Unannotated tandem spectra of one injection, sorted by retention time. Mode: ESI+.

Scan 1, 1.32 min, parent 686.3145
Dominant (50-100%): m/z 398.2373, 686.3092
Major (20-50%): m/z 399.2361, 622.0322, 623.0279, 301.1836, 648.9985
Minor (5-20%): m/z 582.0187, 425.1842, 540.0026, 261.1277, 244.1659, 441.6788, 385.1807, 676.2560, 602.0218, 136.0609, 586.1087, 395.9665, 245.1625, 299.1198, 299.8835

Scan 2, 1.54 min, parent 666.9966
Dominant (50-100%): m/z 622.0257
Minor (5-20%): m/z 623.0273, 539.9972
Trace (0-5%): m/z 415.9632, 477.9829, 602.0323, 475.9961, 393.9645, 558.0219, 624.0414, 456.9923, 622.1647, 410.2304, 441.4655, 621.7347, 507.5840, 391.9748, 395.9678, 474.1236, 630.3089, 336.0071, 481.8983

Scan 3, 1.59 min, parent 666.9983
Dominant (50-100%): m/z 622.0266
Major (20-50%): m/z 623.0262
Minor (5-20%): m/z 540.0028, 558.0162, 602.0254, 393.9745, 477.9846, 541.0142, 415.9816, 544.8593
Trace (0-5%): m/z 621.8836, 624.0409, 136.0620, 581.1911, 173.0901, 436.0446, 458.5339, 130.0867, 508.1127, 620.9916, 120.0758, 340.1224

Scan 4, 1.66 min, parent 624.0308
Dominant (50-100%): m/z 622.0283
Minor (5-20%): m/z 540.0043
Trace (0-5%): m/z 477.9877, 558.0146, 393.9683, 475.9908, 624.0313, 455.9852, 413.9758, 331.9516, 415.9704, 541.0060, 351.9594

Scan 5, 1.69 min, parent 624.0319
Dominant (50-100%): m/z 622.0287
Minor (5-20%): m/z 540.0041
Trace (0-5%): m/z 558.0146, 477.9877, 393.9691, 475.9913, 455.9861, 624.0314, 413.9756, 415.9724, 331.9525, 541.0067, 351.9588, 289.9427

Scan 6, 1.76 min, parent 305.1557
Dominant (50-100%): m/z 305.1548
Minor (5-20%): m/z 144.9964, 117.0716, 210.0829, 115.9645, 104.0153, 191.0718, 203.1061, 116.8373, 156.0989, 256.9997, 147.1200, 230.9792, 219.1328, 164.9964, 167.0788, 114.9691, 164.1167, 168.9907, 142.0293, 145.8833, 185.1055

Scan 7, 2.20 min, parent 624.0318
Dominant (50-100%): m/z 622.0287
Minor (5-20%): m/z 540.0043
Trace (0-5%): m/z 477.9868, 558.0136, 475.9916, 393.9688, 455.9849, 624.0308, 415.9711, 541.0063, 331.9520, 413.9753, 289.9412, 351.9585, 457.9820

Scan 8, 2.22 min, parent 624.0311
Dominant (50-100%): m/z 622.0285
Minor (5-20%): m/z 540.0046
Trace (0-5%): m/z 477.9875, 558.0144, 393.9692, 475.9926, 624.0305, 455.9852, 413.9737, 415.9707, 331.9522, 541.0062, 351.9590

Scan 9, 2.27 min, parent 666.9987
Dominant (50-100%): m/z 622.0267
Major (20-50%): m/z 623.0291
Minor (5-20%): m/z 540.0049, 558.0146, 152.0556, 136.0639, 602.0226
Trace (0-5%): m/z 477.9980, 624.0284, 329.1236, 513.7832, 201.0800, 269.9354, 444.1009, 574.7733, 601.9017, 356.1398, 264.3022, 623.1137, 581.1817, 301.1923, 309.0398

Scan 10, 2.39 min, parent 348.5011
Dominant (50-100%): m/z 136.0617, 110.0694, 137.0771, 130.1048, 138.0236, 243.9502, 231.1030, 246.1377, 297.9967, 342.1307, 244.1334, 279.8783, 95.0848, 173.1234, 284.1376, 226.1589, 164.1167, 165.0880, 197.1392, 228.8242, 214.8341, 88.9515

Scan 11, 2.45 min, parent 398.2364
Dominant (50-100%): m/z 115.9592
Major (20-50%): m/z 136.0756, 133.9679, 331.9549, 313.9420, 147.1103, 295.9804
Minor (5-20%): m/z 316.9854, 129.1053, 247.9342, 267.9413, 287.9938, 373.9621, 277.9647, 393.9666, 243.9399, 116.0715, 329.1272, 269.9340, 355.9499, 372.1661, 353.9566

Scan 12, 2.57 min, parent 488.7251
Dominant (50-100%): m/z 120.0797, 343.2049
Major (20-50%): m/z 255.1450
Minor (5-20%): m/z 219.1121, 272.1716, 191.1158, 175.1173, 458.2332, 121.0852, 203.0684, 288.0776, 276.1308, 155.0774, 327.1840, 177.0998, 459.2271, 216.0968, 127.0553, 240.0958, 185.0855, 140.0799, 326.1842

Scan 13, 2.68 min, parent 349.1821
Dominant (50-100%): m/z 349.1820
Minor (5-20%): m/z 110.0696, 173.1289, 129.0999, 272.1356, 120.0806, 147.1157, 183.1490, 159.0733
Trace (0-5%): m/z 143.1192, 191.1060, 186.0739, 129.1247, 130.1061, 141.0648, 156.0871, 165.1394, 183.1786, 126.1004, 158.1295, 164.0836, 199.1118

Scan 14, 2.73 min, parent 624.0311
Dominant (50-100%): m/z 622.0289
Minor (5-20%): m/z 540.0048
Trace (0-5%): m/z 477.9876, 558.0141, 393.9688, 475.9910, 624.0317, 455.9854, 413.9742, 415.9705, 331.9529, 541.0056, 351.9591

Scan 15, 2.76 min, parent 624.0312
Dominant (50-100%): m/z 622.0286
Minor (5-20%): m/z 540.0042, 477.9876
Trace (0-5%): m/z 558.0145, 393.9688, 455.9860, 475.9917, 624.0320, 415.9710, 413.9752, 331.9522, 541.0063, 351.9583

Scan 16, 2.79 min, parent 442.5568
Dominant (50-100%): m/z 110.0701
Major (20-50%): m/z 257.1398, 129.1003, 285.1269, 237.1306, 369.1635, 130.0834, 212.1134
Minor (5-20%): m/z 147.1136, 367.1587, 225.0943, 313.1805, 246.1020, 213.1205, 177.0696, 209.1447, 243.9256, 151.0713, 224.0475, 397.7141, 388.6724, 152.0772

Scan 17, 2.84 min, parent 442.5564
Dominant (50-100%): m/z 110.0706
Major (20-50%): m/z 285.1325, 257.1404, 130.0849, 397.6768, 147.1172, 382.1469
Minor (5-20%): m/z 120.0794, 129.1014, 263.1032, 111.0737, 152.0722, 400.1653, 212.1177, 425.1985, 195.0856, 93.0436, 398.1852, 246.1776, 169.0605, 344.1512, 225.0980

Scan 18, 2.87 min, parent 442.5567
Dominant (50-100%): m/z 110.0711
Major (20-50%): m/z 285.1351, 129.1026, 257.1393
Minor (5-20%): m/z 120.0817, 147.1127, 400.1541, 382.1470, 201.1244, 212.1172, 264.1131, 197.1001, 130.0847, 159.0745, 338.1584, 183.1117, 282.1210, 136.0730, 213.1202, 111.0719, 326.1459, 200.1030

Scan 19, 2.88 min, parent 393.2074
Dominant (50-100%): m/z 393.2075
Minor (5-20%): m/z 136.0597, 129.1011, 309.1484, 329.1757, 327.1595, 277.1278, 328.1645, 132.0812, 311.1684, 209.0935, 169.0989, 205.0912, 120.0787, 110.0700, 201.1226, 244.1635, 243.0851, 348.1354, 122.0575, 282.1497, 198.0701

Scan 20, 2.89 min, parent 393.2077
Dominant (50-100%): m/z 393.2074
Minor (5-20%): m/z 136.0748, 329.1779, 136.0620, 277.1300, 129.1034, 147.1123, 110.0707, 209.0925, 130.0665, 159.0906, 309.1544, 327.1602, 210.0887, 102.0515, 233.0965, 347.1889, 185.0504, 311.1692, 284.1404, 157.0591, 125.0657

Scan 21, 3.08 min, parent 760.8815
Dominant (50-100%): m/z 342.1270, 413.1641, 240.1339, 541.2959, 360.1381
Major (20-50%): m/z 169.0954, 431.1818, 213.0854, 110.0687, 343.1311, 695.9673, 546.3041, 414.1675, 677.9556, 173.0919, 444.2419, 332.1412, 259.0906, 721.9523
Minor (5-20%): m/z 451.2676, 622.0245, 311.1729

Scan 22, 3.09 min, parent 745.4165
Dominant (50-100%): m/z 745.4167
Minor (5-20%): m/z 253.1659, 617.3679, 110.0706, 129.1047, 248.1298, 613.3182, 521.5213, 344.1892, 244.0931, 399.2361, 443.1673, 119.0391, 189.1259, 153.0665, 162.0706, 622.0231, 186.1254, 677.9837, 127.0710, 148.0641, 373.1728

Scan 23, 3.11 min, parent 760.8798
Dominant (50-100%): m/z 342.1272, 413.1646, 360.1380
Major (20-50%): m/z 169.0960, 431.1710, 240.1358, 444.2440, 541.2965, 213.0843, 612.3333, 241.0821, 343.1293, 337.1921, 365.1863
Minor (5-20%): m/z 259.0901, 110.0711, 613.3328, 695.9730, 141.1005, 258.1409, 545.7923, 195.0783

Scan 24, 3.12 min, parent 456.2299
Dominant (50-100%): m/z 287.1336, 156.0765, 159.0742, 227.1138, 216.0954, 110.0709
Major (20-50%): m/z 143.1163, 141.0634, 129.1013, 329.1725, 141.1006, 187.0693, 285.1556, 147.1109, 323.1713, 121.0799, 209.1037, 199.1761, 226.1493, 207.1014, 186.0836, 181.0607

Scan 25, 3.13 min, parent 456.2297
Dominant (50-100%): m/z 156.0760, 159.0756, 227.1106
Major (20-50%): m/z 216.0986, 120.0804, 110.0701, 129.1015, 155.0813, 197.1270, 287.1325, 141.0624, 187.1451, 137.0753, 187.0719, 158.0902, 173.1280, 226.1143, 397.2265
Minor (5-20%): m/z 142.0515, 253.1261, 152.0565, 139.0859

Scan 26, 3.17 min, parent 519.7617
Dominant (50-100%): m/z 129.1016, 141.0658, 120.0801
Major (20-50%): m/z 198.0876, 159.0784, 130.1026, 157.0974, 110.0706, 277.1725, 347.1865, 268.1390, 294.0822, 342.1235, 235.1159, 181.0955, 461.7492
Minor (5-20%): m/z 175.1173, 304.1602, 296.1364, 201.1195, 259.0948, 240.0982

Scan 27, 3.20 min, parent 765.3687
Dominant (50-100%): m/z 765.3704, 110.0714, 337.1953, 175.1178
Major (20-50%): m/z 365.1933, 209.1016, 436.2273, 408.2320, 652.3038, 651.8049, 745.3817, 181.1064
Minor (5-20%): m/z 157.0940, 248.1145, 488.2797, 338.2006, 266.1259, 366.1949, 210.1059, 261.1244, 715.8473, 687.8232

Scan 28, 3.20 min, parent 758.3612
Dominant (50-100%): m/z 758.3593, 110.0711, 365.1891, 337.1955
Major (20-50%): m/z 436.2245, 644.7991, 209.1018, 175.1179, 408.2354, 157.0942
Minor (5-20%): m/z 745.3770, 708.8361, 381.1475, 645.7986, 181.1076, 238.1290, 227.1036, 646.2994, 244.1251, 245.1119, 709.8414, 338.1942

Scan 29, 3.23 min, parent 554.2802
Dominant (50-100%): m/z 185.1271, 157.1307, 129.1012
Major (20-50%): m/z 230.1475, 256.1650, 136.0750, 143.0799, 258.1443, 130.0867, 212.1399, 245.0731, 279.0970, 376.1176, 193.0930, 158.1360, 375.2153, 261.0945, 288.1957, 199.0692, 195.0863, 243.0948, 186.1320

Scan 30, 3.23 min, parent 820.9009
Dominant (50-100%): m/z 342.1257, 413.1630
Major (20-50%): m/z 606.3219, 596.8186, 431.1744, 640.3625, 298.1405, 343.1318, 241.0833, 141.1012, 414.1706
Minor (5-20%): m/z 472.2701, 240.1394, 399.1842, 360.1367, 185.0876, 235.1291, 187.1140, 197.1226, 597.3015, 169.0989, 213.0822

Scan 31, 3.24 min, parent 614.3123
Dominant (50-100%): m/z 242.1497
Major (20-50%): m/z 129.1015, 346.2066, 556.3442, 228.1688, 131.1170, 211.1400, 183.0750, 557.3416, 200.1038, 339.2041, 183.1509, 329.1815, 217.0778, 110.0705, 155.0808, 147.1099, 342.0823, 218.1476, 175.1167, 226.1220
Minor (5-20%): m/z 225.1200

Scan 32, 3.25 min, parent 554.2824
Dominant (50-100%): m/z 157.1320, 185.1275, 129.1019
Major (20-50%): m/z 102.0551, 336.1185, 130.0859, 240.1301, 490.2391, 256.1618, 211.1392, 110.0699, 479.2266, 245.0770, 214.1194, 200.1020, 147.1092, 171.0721, 141.0621, 231.1005
Minor (5-20%): m/z 337.1154, 212.1045, 136.0729

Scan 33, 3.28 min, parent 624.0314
Dominant (50-100%): m/z 622.0283
Minor (5-20%): m/z 540.0042
Trace (0-5%): m/z 477.9869, 558.0154, 475.9909, 393.9697, 413.9759, 624.0312, 455.9846, 541.0055, 415.9700, 351.9582, 331.9529

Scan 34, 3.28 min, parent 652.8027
Dominant (50-100%): m/z 129.1015
Major (20-50%): m/z 226.1180, 652.8038, 213.0859, 244.1280, 544.2103, 344.1254, 276.1526, 516.2100
Minor (5-20%): m/z 415.1570, 215.1388, 209.0928, 147.1126, 389.2439, 130.0501, 185.0925, 110.0696, 258.1436, 585.2413, 203.0832, 240.1311, 373.1698

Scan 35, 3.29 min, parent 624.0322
Dominant (50-100%): m/z 622.0288
Minor (5-20%): m/z 540.0043
Trace (0-5%): m/z 477.9875, 558.0139, 475.9915, 393.9694, 413.9744, 455.9859, 624.0319, 415.9719, 331.9519, 541.0065, 289.9423, 351.9606

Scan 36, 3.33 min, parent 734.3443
Dominant (50-100%): m/z 316.1118, 387.1494
Major (20-50%): m/z 245.0757, 227.0656, 349.2100, 458.1768, 187.1445, 230.1108, 240.0942, 145.0612, 486.2236, 288.1230, 533.2254, 205.0940, 473.2158, 274.1066, 217.0849
Minor (5-20%): m/z 129.1017, 136.0713, 187.0704, 708.3037, 419.1317

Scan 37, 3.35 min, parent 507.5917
Dominant (50-100%): m/z 173.0909, 129.0997, 110.0721, 102.0557
Major (20-50%): m/z 120.0800, 201.0875, 158.0905, 147.0759, 211.1160, 174.1327, 175.1193, 136.0730, 115.0881, 159.0757, 155.0799, 270.1381, 231.0927, 141.0648, 173.1230, 213.0858, 183.1476, 316.1109

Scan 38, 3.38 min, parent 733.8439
Dominant (50-100%): m/z 316.1108, 288.1169
Major (20-50%): m/z 387.1476, 227.0618, 679.3669, 245.0766, 187.0677, 212.1021, 139.0884, 400.2118, 486.2028, 370.1703, 268.0853, 189.0810, 388.1453, 248.1617, 217.1350, 355.1206, 341.1418, 129.1014, 213.1249, 226.1187

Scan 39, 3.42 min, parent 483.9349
Dominant (50-100%): m/z 171.1485, 110.0703, 156.0759, 266.1591, 228.1333, 186.0866, 209.1010
Major (20-50%): m/z 481.2594, 129.1013, 199.1440, 319.1385, 257.1241, 155.0897, 157.0970, 171.1126
Minor (5-20%): m/z 120.0796, 200.1385, 141.0649, 143.1163, 337.1956, 447.2337, 192.0760

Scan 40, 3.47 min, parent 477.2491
Dominant (50-100%): m/z 227.1058, 129.1021, 110.0711, 365.1659, 120.0795, 326.1700, 159.0898, 189.0933, 130.0860, 252.0957, 243.1337, 143.0832, 463.2329, 152.0600, 187.1069, 241.1269, 400.2108, 133.0862, 108.0433, 141.0985, 155.0775, 136.0722

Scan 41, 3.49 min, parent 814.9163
Dominant (50-100%): m/z 471.3303, 286.1380, 226.1552, 284.1215, 456.2053, 428.2116, 578.3162, 814.9138
Major (20-50%): m/z 773.4338, 642.3961, 171.0746, 129.1005, 280.1325, 322.9648, 628.8333, 411.1852, 457.2036, 213.0864, 355.1587, 578.8112, 229.0841, 343.1234

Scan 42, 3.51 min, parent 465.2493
Dominant (50-100%): m/z 187.1069, 244.1653, 215.1026, 147.1121, 120.0808
Major (20-50%): m/z 127.0513, 129.1008, 284.1227, 201.1205, 136.0743, 169.0984, 110.0713, 173.1266, 268.1240, 167.1151, 148.1167, 302.1322
Minor (5-20%): m/z 130.0873, 253.1364, 244.1246, 138.0774, 223.1575

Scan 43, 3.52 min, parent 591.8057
Dominant (50-100%): m/z 307.0009
Major (20-50%): m/z 308.9970, 308.0033
Minor (5-20%): m/z 310.0020, 129.0994, 110.0711
Trace (0-5%): m/z 157.1339, 156.0106, 136.0717, 159.0900, 241.0784, 498.2415, 213.0885, 519.2453, 325.0146, 202.1272, 257.1578, 260.0812, 120.0779, 344.1488, 537.3140, 341.1836

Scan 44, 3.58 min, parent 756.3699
Dominant (50-100%): m/z 358.1244, 341.2186, 129.1013, 230.1481, 243.0946, 245.0749, 756.3679
Major (20-50%): m/z 196.1081, 261.0871, 156.0108, 285.0209, 424.2164, 250.1168, 489.1611, 102.0542, 215.1016, 227.0621, 472.2217, 216.0990, 310.1729, 147.1150, 691.3527

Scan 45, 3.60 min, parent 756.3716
Dominant (50-100%): m/z 129.1019
Major (20-50%): m/z 358.1219, 240.1297, 341.2169, 213.0844, 240.0996, 147.1098, 258.1120, 226.1153, 258.1468, 230.1531, 552.3103, 756.3741, 342.2162, 156.0137, 326.1054, 136.0639, 230.1106, 442.2202, 298.1481, 670.0219, 219.0768

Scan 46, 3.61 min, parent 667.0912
Dominant (50-100%): m/z 316.1134, 227.0652, 129.1017
Major (20-50%): m/z 217.0810, 143.1180, 159.0771, 245.0749, 286.1037, 199.0699, 189.0869, 622.0262, 387.1489, 240.1333, 288.1179, 215.1009, 171.1113
Minor (5-20%): m/z 157.0595, 144.0645, 258.1075, 213.0866, 187.0702, 355.1255

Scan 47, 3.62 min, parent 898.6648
Dominant (50-100%): m/z 129.1018
Major (20-50%): m/z 226.1185
Minor (5-20%): m/z 244.1285, 213.0875, 183.1483, 594.8098, 258.1435, 313.1836, 415.1651, 595.3080, 344.1254, 355.1598, 130.1039, 240.1325, 373.1706, 544.2053, 533.2546, 276.1584, 212.1028, 387.1864, 147.1130
Trace (0-5%): m/z 585.2472

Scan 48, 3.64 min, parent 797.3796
Dominant (50-100%): m/z 242.1483, 129.1019, 225.1229
Major (20-50%): m/z 560.2709, 226.1207, 131.1182, 155.0812, 313.1876
Minor (5-20%): m/z 594.7996, 303.1740, 183.1483, 344.1275, 104.0539, 175.1198, 339.2017, 258.1046, 731.9337, 631.3159, 244.1306, 592.3486, 197.1302, 295.1736

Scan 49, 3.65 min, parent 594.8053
Dominant (50-100%): m/z 129.1005
Major (20-50%): m/z 201.1223, 226.1167, 158.0957, 201.0929, 110.0750, 227.1029, 159.1105, 252.1367, 159.0886, 223.1162, 241.1291, 120.0797, 269.1220, 183.1122, 479.7505, 141.1010, 136.0757, 458.2238
Minor (5-20%): m/z 144.0740, 169.0965, 217.0824

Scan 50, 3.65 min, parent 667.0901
Dominant (50-100%): m/z 129.1017, 622.0245
Major (20-50%): m/z 227.0642, 110.0706, 230.1101, 175.1178, 187.0722, 316.1133, 240.1334, 173.1304, 189.0876, 302.1584, 469.3097, 227.1204, 193.0952, 658.3123, 213.0793, 201.1176, 414.2350, 329.1899
Minor (5-20%): m/z 120.0821, 217.0825

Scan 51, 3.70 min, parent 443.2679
Dominant (50-100%): m/z 129.1019, 140.0703, 173.1258, 262.1372
Major (20-50%): m/z 143.1174, 110.0690, 382.2056, 171.1106, 212.1019, 130.0859, 120.0789, 244.1278, 184.1058, 101.0709, 228.1312, 194.0902, 269.1243, 155.1181, 197.1669, 211.1447
Minor (5-20%): m/z 311.1726, 312.1591

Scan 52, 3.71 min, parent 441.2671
Dominant (50-100%): m/z 129.1021, 110.0714, 120.0792, 171.1124
Major (20-50%): m/z 140.0686, 228.1323, 147.1104, 173.1264, 136.0745, 167.0815, 157.0935, 204.1330, 143.1165, 256.1665, 244.1625, 130.0834, 327.1996, 183.1110, 195.0871, 235.1169, 260.1953, 272.1617

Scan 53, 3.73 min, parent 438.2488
Dominant (50-100%): m/z 110.0706, 171.1463, 129.1009, 186.0860
Major (20-50%): m/z 228.1341, 266.1590, 310.1735, 209.1023, 171.1123, 199.1462, 120.0810, 192.0764, 181.1083, 157.0956, 200.1406, 299.2061
Minor (5-20%): m/z 141.0641, 191.0927, 302.1654, 337.1940, 257.1228, 186.1236

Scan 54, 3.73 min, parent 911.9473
Dominant (50-100%): m/z 387.1474, 316.1126
Major (20-50%): m/z 911.9493, 245.0744, 260.1913, 288.1166, 388.1609, 486.2205
Minor (5-20%): m/z 129.1041, 215.0956, 227.0634, 120.0781, 604.3562, 622.0275, 269.1327, 244.1260, 261.2090, 405.1670, 269.1066, 754.4294, 258.1064, 296.1277

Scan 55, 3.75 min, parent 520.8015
Dominant (50-100%): m/z 155.0800, 127.0853, 169.1331, 413.2007
Major (20-50%): m/z 197.1268, 284.1585, 330.1662, 129.1015, 248.1589, 217.0821, 395.1924, 298.1364
Minor (5-20%): m/z 230.1487, 147.1104, 474.3250, 361.2448, 187.1054, 189.0870, 510.2679, 130.0842, 414.2063, 316.1493

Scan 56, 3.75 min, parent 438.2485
Dominant (50-100%): m/z 110.0695, 171.1503, 129.1013, 186.0864
Major (20-50%): m/z 228.1327, 266.1596, 157.0950, 199.1411, 209.1003, 171.1135, 299.1681, 147.1100, 310.1763, 327.2040, 120.0805, 158.0920
Minor (5-20%): m/z 257.1251, 337.2010, 184.1080, 143.1168, 130.1059, 172.1512

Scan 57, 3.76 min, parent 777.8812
Dominant (50-100%): m/z 316.1122, 227.0652
Major (20-50%): m/z 245.0762, 387.1488, 133.0602, 288.1172, 187.0696, 244.0923
Minor (5-20%): m/z 258.1072, 143.1174, 159.0744, 388.1538, 129.1018, 189.0873, 317.1169, 217.0794, 199.0698, 228.0668, 187.1073, 270.1082, 298.1015, 286.1030

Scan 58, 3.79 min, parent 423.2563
Dominant (50-100%): m/z 201.1224, 173.1280, 147.1129, 260.1940
Major (20-50%): m/z 272.1594, 129.1015, 402.2693, 185.1265, 145.0598, 110.0698, 130.0850, 120.0792, 117.0651, 157.1334, 331.2286, 343.1983
Minor (5-20%): m/z 143.0795, 157.0973, 325.1890, 254.1504, 273.1696, 155.0790

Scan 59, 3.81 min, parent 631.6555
Dominant (50-100%): m/z 185.1273, 157.1329, 129.1021, 363.1862
Major (20-50%): m/z 567.2502, 213.0856, 244.1642, 493.7189, 130.0858, 479.7197, 284.1258, 173.0927, 298.2107, 110.0707, 186.1320, 609.3146, 276.1526, 147.1139, 310.1344
Minor (5-20%): m/z 429.6815, 553.2515, 532.9174

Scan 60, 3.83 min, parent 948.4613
Dominant (50-100%): m/z 316.1125, 387.1496
Major (20-50%): m/z 227.0653, 245.0759
Minor (5-20%): m/z 288.1179, 301.1494, 317.1158, 388.1529, 486.2163, 133.0602, 217.0826, 258.1052, 187.0703, 129.1032, 159.0752, 289.1200, 302.1486, 246.0781, 286.1022, 171.1112, 169.0989
Trace (0-5%): m/z 373.1352

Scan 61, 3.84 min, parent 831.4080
Dominant (50-100%): m/z 316.1149, 387.1479
Major (20-50%): m/z 187.0690, 227.0654, 242.1473, 245.0759, 288.1162, 129.1019
Minor (5-20%): m/z 136.0754, 240.1348, 200.1016, 159.0737, 215.0995, 287.0940, 317.1164, 171.0738, 183.1429, 112.0411, 133.0590, 486.2221, 270.1459, 286.1064

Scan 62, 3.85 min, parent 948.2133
Dominant (50-100%): m/z 316.1131, 387.1506
Major (20-50%): m/z 227.0658, 288.1177, 245.0754, 301.1483
Minor (5-20%): m/z 317.1167, 258.1071, 388.1536, 217.0802, 486.2146, 189.0863, 228.0677, 187.0703, 369.1424, 204.0936, 171.0721, 133.0597, 171.1120, 943.4187
Trace (0-5%): m/z 143.1199, 797.8895

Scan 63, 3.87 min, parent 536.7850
Dominant (50-100%): m/z 129.1020, 120.0797, 110.0707
Major (20-50%): m/z 201.1237, 227.1031, 136.0734, 155.0793, 425.2585, 175.1167, 226.1168, 329.1503, 240.1404, 241.0797, 375.2021, 173.1281, 244.0885, 232.1349, 186.0938, 320.1575, 197.1264, 167.0904, 216.1013

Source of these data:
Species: Homo sapiens
Mass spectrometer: maXis
Material: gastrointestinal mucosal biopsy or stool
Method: aqueous extract, maXis
Dataset: Human dataset
Keywords: Human, Gastrointestinal tract
